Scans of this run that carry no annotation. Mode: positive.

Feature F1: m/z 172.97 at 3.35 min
88.95 (159) / 89.45 (219) / 89.96 (309) / 92.95 (268) / 97.07 (211) / 97.96 (236) / 106.97 (313) / 107.46 (215) / 107.96 (321) / 114.94 (264) / 115.97 (281) / 116.47 (313) / 116.93 (480) / 117.52 (134) / 118.00 (179) / 121.03 (244) / 124.47 (236) / 125.97 (240) / 130.01 (179) / 130.97 (191) / 132.00 (244) / 133.98 (1000) / 134.49 (301) / 134.94 (602) / 135.95 (219) / 136.94 (219) / 138.95 (915) / 142.99 (276) / 145.98 (252) / 148.98 (183) / 150.01 (146) / 152.95 (215) / 156.96 (715) / 163.96 (268) / 164.97 (272) / 170.96 (415)

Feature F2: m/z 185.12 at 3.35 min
88.95 (880) / 89.45 (240) / 97.96 (335) / 97.99 (300) / 100.96 (245) / 101.95 (235) / 106.97 (720) / 107.96 (185) / 113.96 (195) / 115.97 (305) / 116.93 (455) / 116.97 (320) / 118.97 (335) / 119.96 (215) / 120.93 (305) / 122.95 (340) / 124.98 (970) / 127.97 (380) / 133.98 (1000) / 134.94 (295) / 138.94 (330) / 138.97 (310) / 138.98 (290) / 142.98 (420) / 145.95 (380) / 147.93 (305) / 153.07 (230) / 156.97 (250) / 158.97 (315) / 160.97 (270) / 170.96 (250) / 172.98 (385) / 173.67 (270) / 176.90 (195) / 176.98 (295) / 183.01 (225)

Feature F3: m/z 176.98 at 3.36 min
100.96 (428) / 102.94 (308) / 105.95 (258) / 116.93 (264) / 116.99 (308) / 118.93 (264) / 120.96 (409) / 122.95 (1000) / 133.99 (308) / 134.94 (189) / 136.94 (352) / 138.95 (836) / 139.95 (371) / 140.19 (371) / 140.96 (358) / 142.99 (428) / 146.97 (296) / 150.95 (283) / 152.95 (327) / 156.96 (749) / 157.96 (390) / 158.97 (264) / 159.09 (302) / 160.11 (314) / 162.97 (340) / 163.97 (283) / 168.97 (239) / 174.98 (862) / 176.98 (509)

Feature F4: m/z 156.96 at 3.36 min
88.95 (579) / 89.45 (409) / 95.09 (490) / 97.96 (384) / 106.96 (478) / 107.47 (289) / 108.86 (176) / 115.97 (440) / 116.47 (465) / 116.82 (126) / 120.94 (283) / 122.95 (233) / 124.97 (761) / 125.97 (421) / 130.08 (321) / 133.98 (377) / 134.94 (698) / 135.98 (245) / 138.95 (283) / 140.96 (497) / 142.98 (1000) / 154.95 (264) / 156.96 (673)

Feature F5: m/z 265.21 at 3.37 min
105.07 (65) / 112.11 (77) / 134.94 (75) / 136.60 (49) / 170.62 (46) / 171.12 (43) / 177.63 (56) / 179.00 (43) / 184.98 (51) / 187.40 (45) / 191.64 (108) / 192.14 (55) / 198.16 (145) / 198.66 (70) / 199.35 (48) / 205.16 (103) / 205.67 (57) / 206.17 (229) / 207.17 (384) / 207.66 (107) / 208.16 (78) / 214.68 (70) / 215.18 (91) / 218.89 (50) / 222.95 (46) / 223.17 (82) / 230.93 (87) / 231.93 (51) / 235.18 (1000) / 235.68 (428) / 239.94 (47) / 244.18 (567) / 244.68 (345) / 245.18 (48) / 256.20 (89) / 265.20 (112)

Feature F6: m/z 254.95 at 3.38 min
107.05 (315) / 128.96 (315) / 136.94 (357) / 157.48 (393) / 158.92 (405) / 165.90 (322) / 166.02 (315) / 166.44 (464) / 168.92 (310) / 170.92 (339) / 176.90 (399) / 183.91 (333) / 184.97 (327) / 185.92 (303) / 192.92 (405) / 193.92 (363) / 198.92 (613) / 200.93 (655) / 203.94 (339) / 209.42 (303) / 212.92 (322) / 216.93 (958) / 216.95 (702) / 218.96 (322) / 221.93 (405) / 225.94 (327) / 230.93 (369) / 231.93 (405) / 234.95 (1000) / 236.95 (744) / 238.95 (375) / 239.94 (322) / 248.95 (780) / 250.86 (351) / 251.14 (322) / 252.95 (571)

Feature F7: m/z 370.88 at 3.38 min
152.95 (403) / 185.07 (483) / 210.91 (456) / 212.92 (389) / 214.95 (335) / 222.91 (376) / 254.42 (450) / 255.37 (436) / 260.90 (436) / 272.16 (356) / 272.84 (584) / 273.43 (369) / 278.93 (356) / 282.90 (396) / 284.39 (342) / 288.89 (497) / 289.70 (389) / 296.93 (396) / 298.00 (450) / 299.90 (342) / 300.93 (356) / 302.87 (389) / 306.50 (396) / 311.88 (429) / 312.31 (403) / 313.21 (362) / 317.09 (463) / 321.22 (342) / 321.89 (349) / 328.89 (356) / 330.39 (456) / 333.11 (450) / 336.89 (537) / 352.40 (429) / 354.88 (1000) / 370.89 (389)

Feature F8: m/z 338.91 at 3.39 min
110.98 (423) / 140.96 (406) / 142.02 (406) / 195.41 (504) / 217.88 (406) / 218.90 (561) / 221.93 (561) / 224.88 (398) / 227.91 (504) / 233.90 (626) / 234.91 (423) / 242.91 (667) / 243.92 (561) / 260.92 (1000) / 261.91 (415) / 264.89 (593) / 270.91 (545) / 271.40 (455) / 271.43 (471) / 275.69 (569) / 278.91 (415) / 285.39 (455) / 285.84 (480) / 288.97 (439) / 297.00 (561) / 297.91 (496) / 300.42 (471) / 300.92 (528) / 305.08 (415) / 308.91 (423) / 315.93 (423) / 321.90 (626) / 322.88 (431) / 334.89 (455) / 335.39 (439) / 338.98 (512)

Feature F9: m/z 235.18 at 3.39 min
97.99 (1000) / 116.93 (400) / 124.97 (469) / 133.11 (421) / 134.92 (338) / 134.94 (414) / 141.92 (345) / 144.91 (359) / 146.92 (441) / 147.93 (448) / 153.95 (427) / 160.91 (386) / 165.90 (414) / 169.93 (427) / 173.93 (469) / 178.92 (352) / 179.11 (386) / 182.56 (414) / 182.91 (352) / 182.96 (352) / 183.96 (552) / 185.44 (524) / 189.04 (386) / 196.43 (524) / 196.91 (345) / 198.92 (724) / 200.93 (338) / 200.95 (704) / 210.92 (393) / 210.95 (414) / 212.93 (414) / 213.43 (365) / 216.93 (683) / 218.94 (352) / 218.96 (331) / 234.95 (986)

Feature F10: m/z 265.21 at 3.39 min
98.06 (256) / 101.08 (236) / 110.09 (244) / 121.07 (256) / 160.99 (248) / 163.62 (296) / 164.93 (260) / 165.99 (280) / 177.40 (268) / 180.95 (252) / 193.95 (236) / 195.96 (284) / 196.94 (256) / 198.16 (256) / 198.67 (316) / 204.99 (264) / 205.16 (232) / 207.17 (512) / 209.41 (320) / 215.18 (236) / 215.69 (256) / 216.93 (232) / 216.95 (224) / 223.18 (504) / 225.06 (296) / 226.90 (280) / 233.32 (264) / 235.18 (788) / 235.68 (500) / 235.96 (392) / 242.44 (252) / 244.18 (1000) / 244.94 (276) / 247.94 (228) / 255.71 (232) / 260.93 (244)

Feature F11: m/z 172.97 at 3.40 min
88.95 (205) / 91.94 (295) / 106.44 (222) / 106.96 (81) / 107.96 (273) / 115.97 (273) / 116.02 (269) / 116.47 (303) / 116.94 (209) / 121.46 (235) / 124.98 (321) / 125.25 (218) / 125.46 (115) / 126.97 (222) / 127.51 (239) / 131.96 (231) / 132.90 (188) / 133.98 (1000) / 134.48 (222) / 134.94 (756) / 137.10 (141) / 137.45 (261) / 138.95 (393) / 139.17 (214) / 139.92 (111) / 142.98 (265) / 145.02 (167) / 150.01 (859) / 152.95 (457) / 154.49 (226) / 156.89 (179) / 156.96 (226) / 162.98 (286) / 163.01 (137) / 166.96 (239) / 168.92 (115)

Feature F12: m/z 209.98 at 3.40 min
51.43 (332) / 88.95 (332) / 97.96 (653) / 103.05 (257) / 106.96 (549) / 107.45 (297) / 115.97 (436) / 116.93 (267) / 120.95 (312) / 122.95 (1000) / 124.80 (287) / 124.97 (480) / 133.98 (891) / 134.48 (475) / 134.94 (213) / 138.13 (228) / 138.96 (708) / 140.96 (327) / 142.98 (307) / 152.95 (248) / 156.97 (327) / 157.98 (193) / 158.97 (940) / 163.98 (243) / 164.13 (332) / 164.47 (243) / 168.92 (262) / 170.97 (267) / 172.97 (396) / 174.99 (183) / 175.99 (228) / 176.98 (381) / 177.98 (272) / 183.97 (307) / 194.91 (653) / 204.91 (193)

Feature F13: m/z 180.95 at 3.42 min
96.93 (126) / 97.97 (370) / 100.95 (163) / 101.95 (311) / 113.97 (533) / 115.06 (319) / 116.93 (467) / 119.96 (385) / 120.95 (363) / 120.97 (422) / 122.96 (511) / 132.90 (222) / 134.94 (748) / 138.96 (370) / 140.96 (1000) / 156.97 (333) / 157.97 (422) / 158.97 (296) / 167.07 (385) / 168.93 (252) / 169.63 (89) / 170.38 (119) / 170.97 (244) / 175.00 (444) / 176.98 (444) / 178.94 (326) / 180.90 (430)

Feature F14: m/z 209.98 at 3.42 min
88.95 (241) / 89.45 (278) / 96.09 (230) / 97.96 (694) / 100.99 (217) / 106.96 (485) / 115.97 (440) / 120.95 (351) / 122.95 (217) / 124.97 (742) / 125.99 (189) / 133.98 (1000) / 134.94 (230) / 136.94 (244) / 137.44 (230) / 138.96 (192) / 140.96 (550) / 142.47 (237) / 142.98 (673) / 143.49 (213) / 148.08 (206) / 150.96 (196) / 151.07 (206) / 152.00 (189) / 152.95 (220) / 158.97 (199) / 161.91 (230) / 163.96 (261) / 164.97 (196) / 172.96 (227) / 174.97 (189) / 176.90 (189) / 176.99 (296) / 184.94 (210) / 192.95 (196) / 194.92 (220)

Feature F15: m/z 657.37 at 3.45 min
115.09 (282) / 189.09 (450) / 200.08 (282) / 228.14 (436) / 230.11 (275) / 258.11 (356) / 302.14 (349) / 359.22 (349) / 379.33 (356) / 390.67 (543) / 399.25 (289) / 415.21 (315) / 419.34 (295) / 444.85 (282) / 455.51 (510) / 459.33 (369) / 463.81 (396) / 474.36 (282) / 499.75 (335) / 502.82 (282) / 505.83 (295) / 508.27 (423) / 517.80 (396) / 530.87 (289) / 546.79 (315) / 560.75 (342) / 561.35 (376) / 566.79 (275) / 567.25 (376) / 572.80 (295) / 575.26 (356) / 581.76 (356) / 583.93 (289) / 631.77 (335) / 648.24 (409) / 657.37 (1000)

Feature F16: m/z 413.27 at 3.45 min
125.75 (651) / 152.14 (550) / 183.13 (523) / 183.15 (477) / 212.09 (670) / 213.92 (486) / 216.01 (523) / 231.95 (504) / 235.97 (542) / 249.94 (587) / 256.89 (495) / 267.98 (633) / 274.89 (532) / 284.14 (514) / 291.40 (688) / 299.28 (624) / 318.87 (523) / 319.84 (504) / 319.89 (486) / 320.95 (560) / 321.36 (486) / 327.89 (688) / 334.88 (716) / 336.90 (514) / 342.89 (495) / 345.64 (495) / 346.85 (523) / 350.87 (688) / 356.87 (707) / 357.35 (486) / 358.98 (514) / 362.89 (495) / 369.89 (624) / 370.88 (1000) / 371.88 (963) / 372.88 (486)

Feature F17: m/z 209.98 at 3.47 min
84.96 (254) / 97.96 (981) / 98.06 (254) / 106.97 (1000) / 115.97 (282) / 116.93 (459) / 119.06 (263) / 120.96 (244) / 121.96 (273) / 122.95 (426) / 122.97 (292) / 123.95 (282) / 125.48 (340) / 125.96 (258) / 129.07 (244) / 133.46 (330) / 133.98 (727) / 134.00 (440) / 134.48 (354) / 134.94 (459) / 134.98 (349) / 135.44 (273) / 140.96 (335) / 141.96 (330) / 142.99 (880) / 150.98 (311) / 154.49 (278) / 158.97 (488) / 170.97 (588) / 174.03 (268) / 174.99 (569) / 176.98 (694) / 194.91 (431) / 194.99 (335) / 195.01 (397) / 195.91 (249)

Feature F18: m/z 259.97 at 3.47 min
88.96 (178) / 97.96 (164) / 101.95 (146) / 106.96 (150) / 116.94 (182) / 124.97 (139) / 131.09 (199) / 134.94 (185) / 142.99 (166) / 144.91 (143) / 146.92 (178) / 152.96 (155) / 163.96 (171) / 164.93 (150) / 169.91 (180) / 184.95 (176) / 185.91 (192) / 191.94 (143) / 195.92 (162) / 198.93 (268) / 200.93 (1000) / 205.92 (155) / 208.95 (148) / 210.93 (187) / 216.93 (217) / 218.42 (150) / 218.94 (349) / 219.95 (152) / 220.91 (157) / 229.95 (173) / 234.94 (210) / 236.87 (146) / 236.95 (335) / 237.95 (150) / 252.95 (187) / 254.96 (219)

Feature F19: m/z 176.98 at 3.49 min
99.95 (385) / 101.95 (312) / 116.93 (754) / 121.94 (410) / 128.96 (467) / 131.97 (361) / 134.45 (541) / 134.95 (459) / 135.94 (402) / 138.96 (508) / 140.96 (394) / 141.65 (205) / 142.98 (426) / 143.97 (418) / 148.01 (402) / 150.95 (533) / 152.95 (451) / 156.96 (1000) / 158.97 (246) / 160.11 (320) / 170.97 (533) / 174.98 (762) / 175.00 (664) / 176.98 (426)

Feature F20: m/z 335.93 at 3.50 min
144.00 (428) / 145.07 (368) / 171.87 (662) / 197.01 (481) / 212.93 (466) / 226.41 (436) / 230.93 (880) / 232.38 (368) / 233.94 (444) / 242.88 (504) / 244.37 (436) / 245.02 (398) / 245.88 (474) / 246.94 (451) / 247.86 (444) / 249.38 (436) / 251.85 (511) / 251.90 (504) / 256.89 (451) / 258.88 (654) / 265.94 (481) / 282.05 (398) / 283.44 (489) / 285.57 (511) / 290.90 (451) / 292.90 (398) / 294.90 (1000) / 299.55 (444) / 299.92 (414) / 300.40 (384) / 304.57 (428) / 305.63 (376) / 312.92 (421) / 314.85 (444) / 318.86 (421) / 332.83 (481)

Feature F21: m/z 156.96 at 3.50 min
88.95 (565) / 89.45 (219) / 89.96 (208) / 90.95 (165) / 97.96 (223) / 99.95 (185) / 106.00 (177) / 106.96 (435) / 106.99 (150) / 115.97 (1000) / 116.47 (304) / 116.93 (565) / 117.93 (181) / 118.93 (265) / 120.94 (250) / 122.03 (219) / 122.95 (369) / 123.10 (277) / 124.98 (319) / 124.99 (227) / 125.03 (231) / 125.97 (215) / 126.15 (219) / 130.06 (223) / 133.98 (958) / 134.94 (412) / 134.98 (246) / 135.94 (215) / 136.98 (181) / 138.93 (188) / 138.96 (238) / 142.99 (635) / 143.48 (269) / 143.98 (273) / 152.96 (223) / 156.98 (208)

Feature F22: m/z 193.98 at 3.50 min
98.96 (408) / 100.99 (352) / 105.96 (432) / 116.93 (1000) / 120.95 (392) / 121.03 (312) / 123.94 (408) / 134.92 (320) / 134.94 (1000) / 136.94 (424) / 137.96 (512) / 148.02 (536) / 148.98 (416) / 153.98 (392) / 170.96 (408) / 171.96 (304) / 176.90 (160) / 178.91 (400) / 182.91 (344)

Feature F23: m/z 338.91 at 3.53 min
99.99 (487) / 138.93 (549) / 156.95 (567) / 167.03 (406) / 173.06 (441) / 192.90 (514) / 208.95 (496) / 215.03 (441) / 229.07 (459) / 229.10 (459) / 231.10 (567) / 244.92 (414) / 245.87 (648) / 246.87 (414) / 255.37 (450) / 259.90 (559) / 260.92 (478) / 262.93 (396) / 264.93 (522) / 267.49 (469) / 269.92 (496) / 278.88 (432) / 278.90 (703) / 280.88 (585) / 282.92 (478) / 288.91 (396) / 288.94 (487) / 291.90 (432) / 296.92 (532) / 297.37 (432) / 300.90 (478) / 310.21 (585) / 312.92 (496) / 313.21 (432) / 314.93 (1000) / 321.09 (496)

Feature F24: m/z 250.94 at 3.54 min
114.07 (328) / 125.03 (377) / 134.94 (350) / 136.95 (399) / 163.97 (377) / 164.46 (372) / 164.93 (328) / 165.42 (350) / 165.48 (323) / 165.98 (443) / 181.42 (355) / 182.94 (350) / 184.93 (328) / 194.91 (497) / 196.93 (399) / 200.12 (328) / 201.95 (383) / 202.94 (361) / 203.91 (361) / 203.95 (415) / 208.97 (350) / 209.09 (344) / 210.45 (350) / 215.11 (339) / 215.67 (355) / 215.94 (355) / 216.08 (465) / 216.93 (601) / 218.95 (328) / 220.27 (350) / 224.96 (377) / 228.95 (361) / 230.93 (350) / 233.44 (366) / 234.95 (1000) / 248.94 (404)

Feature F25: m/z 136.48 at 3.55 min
97.96 (335) / 101.95 (317) / 104.95 (360) / 105.95 (287) / 106.96 (335) / 107.09 (269) / 110.98 (366) / 111.96 (378) / 112.99 (165) / 115.97 (774) / 116.93 (878) / 118.93 (311) / 120.94 (232) / 121.09 (524) / 124.97 (360) / 125.48 (1000) / 125.50 (140) / 133.98 (116) / 134.00 (79) / 134.48 (311) / 134.94 (549) / 134.98 (439) / 136.11 (579)

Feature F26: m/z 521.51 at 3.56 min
133.09 (298) / 157.06 (273) / 194.11 (263) / 272.42 (333) / 312.46 (263) / 348.50 (333) / 368.48 (258) / 380.80 (298) / 385.48 (318) / 390.12 (308) / 395.49 (354) / 395.97 (258) / 396.49 (283) / 397.12 (278) / 399.36 (338) / 404.50 (313) / 407.00 (278) / 421.49 (288) / 424.47 (278) / 430.35 (344) / 442.49 (697) / 442.99 (298) / 443.49 (303) / 446.78 (303) / 451.50 (565) / 451.99 (273) / 454.79 (273) / 458.49 (359) / 460.50 (323) / 489.49 (344) / 489.86 (273) / 498.50 (515) / 498.99 (318) / 499.51 (616) / 507.50 (1000) / 521.28 (288)

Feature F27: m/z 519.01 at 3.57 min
95.01 (256) / 120.08 (331) / 133.06 (273) / 150.08 (273) / 172.12 (314) / 309.21 (326) / 368.47 (279) / 378.86 (308) / 386.59 (326) / 389.66 (337) / 395.46 (297) / 395.49 (297) / 397.16 (407) / 398.86 (343) / 424.49 (529) / 424.83 (378) / 426.86 (262) / 427.82 (262) / 431.48 (279) / 442.48 (343) / 442.82 (308) / 443.43 (279) / 451.49 (1000) / 452.49 (355) / 454.51 (401) / 456.80 (302) / 457.08 (285) / 460.69 (343) / 460.78 (285) / 480.48 (285) / 481.78 (477) / 493.23 (320) / 498.50 (622) / 500.80 (343) / 507.51 (541) / 516.66 (384)

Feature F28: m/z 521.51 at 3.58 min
129.10 (324) / 147.11 (470) / 170.97 (297) / 199.18 (308) / 240.13 (368) / 339.49 (373) / 340.91 (335) / 347.67 (346) / 352.15 (297) / 353.12 (313) / 369.41 (335) / 386.48 (632) / 393.88 (313) / 395.49 (887) / 408.82 (313) / 409.86 (303) / 410.36 (346) / 415.14 (378) / 421.87 (308) / 427.90 (378) / 442.49 (1000) / 448.69 (324) / 451.49 (843) / 454.86 (346) / 457.80 (297) / 461.86 (303) / 462.29 (330) / 472.32 (313) / 481.10 (308) / 482.48 (427) / 489.49 (508) / 498.50 (946) / 507.50 (487) / 510.51 (303) / 510.72 (395) / 516.51 (308)

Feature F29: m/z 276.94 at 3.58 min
134.94 (939) / 152.95 (1000) / 176.90 (368) / 180.95 (379) / 185.91 (396) / 194.94 (494) / 197.22 (363) / 197.99 (324) / 200.93 (313) / 201.44 (313) / 209.39 (335) / 210.89 (346) / 211.99 (319) / 212.94 (379) / 213.93 (341) / 214.93 (363) / 218.94 (313) / 220.92 (390) / 221.92 (648) / 222.42 (368) / 224.43 (385) / 230.94 (379) / 231.92 (324) / 232.92 (385) / 234.96 (533) / 235.95 (330) / 236.05 (379) / 236.95 (544) / 240.44 (352) / 244.40 (412) / 250.96 (472) / 251.44 (319) / 259.18 (978) / 261.25 (368) / 269.13 (319) / 273.15 (346)

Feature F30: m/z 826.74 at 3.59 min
190.14 (366) / 208.10 (512) / 259.95 (561) / 262.51 (500) / 262.65 (232) / 262.68 (427) / 316.67 (390) / 359.28 (671) / 573.35 (464) / 602.06 (232) / 605.79 (464) / 636.73 (720) / 653.74 (610) / 661.74 (403) / 664.81 (525) / 689.78 (488) / 696.07 (1000) / 696.74 (207) / 702.19 (439) / 702.67 (585) / 706.73 (293) / 718.75 (769) / 719.65 (915) / 722.71 (244) / 761.74 (317) / 824.24 (354) / 826.97 (183)

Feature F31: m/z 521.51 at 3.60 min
167.04 (354) / 187.15 (379) / 192.98 (373) / 232.09 (391) / 265.46 (447) / 282.86 (472) / 312.10 (354) / 321.47 (478) / 339.97 (360) / 341.22 (360) / 353.23 (478) / 360.86 (366) / 376.47 (385) / 396.83 (472) / 398.86 (379) / 404.35 (410) / 405.87 (466) / 410.16 (342) / 419.85 (335) / 424.47 (416) / 426.85 (335) / 428.85 (391) / 433.48 (727) / 442.64 (348) / 443.00 (385) / 456.30 (447) / 457.21 (416) / 472.82 (342) / 472.85 (460) / 474.82 (335) / 480.49 (534) / 498.49 (733) / 499.00 (1000) / 507.50 (428) / 515.78 (366) / 516.52 (428)

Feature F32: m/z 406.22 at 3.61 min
159.11 (359) / 214.92 (414) / 220.93 (441) / 263.09 (503) / 263.89 (469) / 267.88 (476) / 270.18 (414) / 271.95 (365) / 277.24 (407) / 280.85 (352) / 281.73 (435) / 282.91 (427) / 289.91 (565) / 293.88 (359) / 299.90 (483) / 307.41 (510) / 317.94 (386) / 320.41 (503) / 321.69 (400) / 326.93 (510) / 327.88 (393) / 328.88 (448) / 330.04 (483) / 330.39 (386) / 337.96 (414) / 349.87 (407) / 354.21 (524) / 366.87 (379) / 366.97 (352) / 369.96 (427) / 371.38 (421) / 381.34 (393) / 384.16 (379) / 388.89 (365) / 403.72 (379) / 406.22 (1000)

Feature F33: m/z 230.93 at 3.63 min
100.97 (426) / 117.93 (520) / 124.01 (256) / 124.97 (589) / 124.99 (171) / 135.01 (651) / 140.92 (279) / 140.97 (395) / 144.95 (636) / 150.91 (380) / 153.95 (465) / 155.93 (434) / 159.97 (333) / 160.11 (512) / 160.91 (341) / 163.97 (512) / 168.93 (333) / 171.46 (457) / 171.94 (550) / 171.99 (209) / 173.93 (512) / 176.90 (488) / 176.98 (411) / 178.93 (318) / 181.41 (512) / 182.93 (1000) / 186.93 (364) / 191.94 (915) / 192.44 (582) / 194.91 (450) / 200.95 (349) / 204.94 (442) / 207.94 (504) / 211.07 (403) / 212.93 (488) / 230.88 (209)

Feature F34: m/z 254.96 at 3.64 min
116.93 (667) / 131.00 (423) / 134.94 (397) / 142.90 (359) / 176.91 (423) / 176.94 (609) / 178.40 (359) / 180.92 (404) / 180.96 (391) / 182.92 (487) / 183.40 (346) / 188.01 (353) / 191.94 (513) / 194.91 (353) / 194.94 (372) / 195.92 (423) / 196.94 (378) / 198.92 (513) / 199.92 (615) / 204.94 (346) / 208.94 (365) / 210.95 (346) / 212.92 (436) / 212.94 (404) / 221.92 (417) / 226.42 (321) / 230.93 (429) / 230.96 (321) / 231.09 (391) / 231.93 (423) / 234.95 (1000) / 235.95 (365) / 236.95 (769) / 239.93 (417) / 252.95 (365) / 254.95 (814)

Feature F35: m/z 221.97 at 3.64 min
97.99 (366) / 100.99 (239) / 106.90 (234) / 110.97 (185) / 116.93 (1000) / 119.95 (190) / 122.95 (332) / 130.08 (288) / 132.97 (346) / 134.94 (566) / 135.00 (273) / 135.94 (190) / 136.94 (302) / 138.96 (234) / 140.96 (449) / 143.99 (244) / 150.96 (244) / 152.95 (254) / 158.93 (234) / 158.97 (483) / 161.96 (332) / 163.96 (361) / 168.93 (273) / 170.96 (634) / 172.97 (332) / 176.98 (737) / 178.92 (210) / 178.95 (268) / 180.95 (561) / 182.94 (302) / 188.92 (229) / 190.90 (293) / 194.91 (224) / 197.01 (219) / 200.95 (312) / 210.88 (244)

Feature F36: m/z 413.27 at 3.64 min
124.08 (246) / 188.91 (295) / 297.88 (225) / 300.86 (225) / 301.14 (242) / 308.95 (254) / 333.95 (234) / 334.87 (340) / 336.87 (275) / 337.13 (287) / 337.89 (275) / 340.04 (234) / 340.43 (258) / 342.25 (246) / 347.36 (246) / 350.87 (303) / 352.88 (1000) / 356.16 (225) / 356.85 (250) / 360.21 (332) / 368.89 (521) / 370.38 (246) / 370.88 (824) / 372.17 (279) / 379.87 (271) / 381.19 (246) / 383.82 (254) / 386.91 (250) / 388.35 (348) / 388.90 (713) / 390.89 (336) / 392.96 (258) / 394.86 (299) / 403.91 (271) / 406.90 (250) / 413.26 (447)

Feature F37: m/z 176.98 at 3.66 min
50.50 (492) / 98.97 (425) / 107.96 (375) / 116.93 (817) / 120.92 (817) / 120.96 (467) / 122.03 (550) / 122.95 (508) / 124.97 (517) / 131.04 (383) / 134.10 (375) / 134.94 (808) / 135.58 (517) / 136.89 (467) / 137.55 (383) / 138.95 (1000) / 139.96 (383) / 140.96 (550) / 142.96 (492) / 144.96 (700) / 148.95 (517) / 152.95 (450) / 156.96 (792) / 158.97 (650) / 162.91 (400) / 171.98 (642) / 173.27 (50) / 174.97 (508) / 176.98 (567) / 177.00 (458)

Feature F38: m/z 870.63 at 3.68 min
110.04 (153) / 137.04 (361) / 226.92 (42) / 240.18 (264) / 269.16 (326) / 366.14 (236) / 576.75 (264) / 586.78 (215) / 597.81 (396) / 692.46 (354) / 701.66 (90) / 703.04 (292) / 746.24 (319) / 750.11 (236) / 756.16 (319) / 757.17 (271) / 779.65 (285) / 781.63 (368) / 787.70 (306) / 798.43 (417) / 805.04 (118) / 806.89 (167) / 843.93 (472) / 846.66 (278) / 859.91 (354) / 861.99 (90) / 865.97 (299) / 866.63 (403) / 866.99 (250) / 867.13 (410) / 867.36 (69) / 867.54 (167) / 870.37 (458) / 870.88 (1000) / 870.92 (49)

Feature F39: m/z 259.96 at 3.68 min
98.96 (210) / 115.97 (214) / 124.98 (207) / 133.98 (232) / 134.48 (255) / 135.91 (218) / 135.93 (240) / 136.94 (229) / 136.97 (251) / 139.06 (218) / 142.98 (406) / 154.96 (218) / 155.03 (281) / 164.97 (277) / 182.92 (380) / 189.02 (210) / 192.96 (225) / 198.41 (240) / 198.93 (325) / 199.93 (251) / 200.93 (1000) / 201.93 (343) / 202.92 (395) / 211.91 (258) / 212.92 (340) / 216.94 (328) / 218.94 (908) / 219.04 (273) / 227.91 (277) / 230.04 (221) / 230.93 (306) / 236.95 (583) / 237.94 (244) / 238.91 (214) / 252.95 (258) / 254.96 (539)

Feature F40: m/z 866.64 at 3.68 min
127.49 (50) / 176.60 (686) / 301.12 (314) / 445.24 (364) / 457.24 (611) / 467.77 (50) / 481.24 (355) / 577.59 (570) / 618.29 (463) / 621.82 (372) / 644.03 (256) / 705.19 (380) / 706.71 (273) / 734.68 (331) / 754.76 (132) / 769.64 (264) / 775.07 (50) / 777.34 (339) / 784.07 (678) / 801.14 (430) / 822.74 (397) / 861.92 (694) / 862.15 (479) / 862.38 (628) / 866.41 (1000)

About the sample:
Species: Homo sapiens
Acquired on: maXis
Preparation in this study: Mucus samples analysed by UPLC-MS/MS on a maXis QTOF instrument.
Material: sinus mucus
Project: CF sinusitis samples
Keywords: cystic fibrosis, sinusitis, sputum
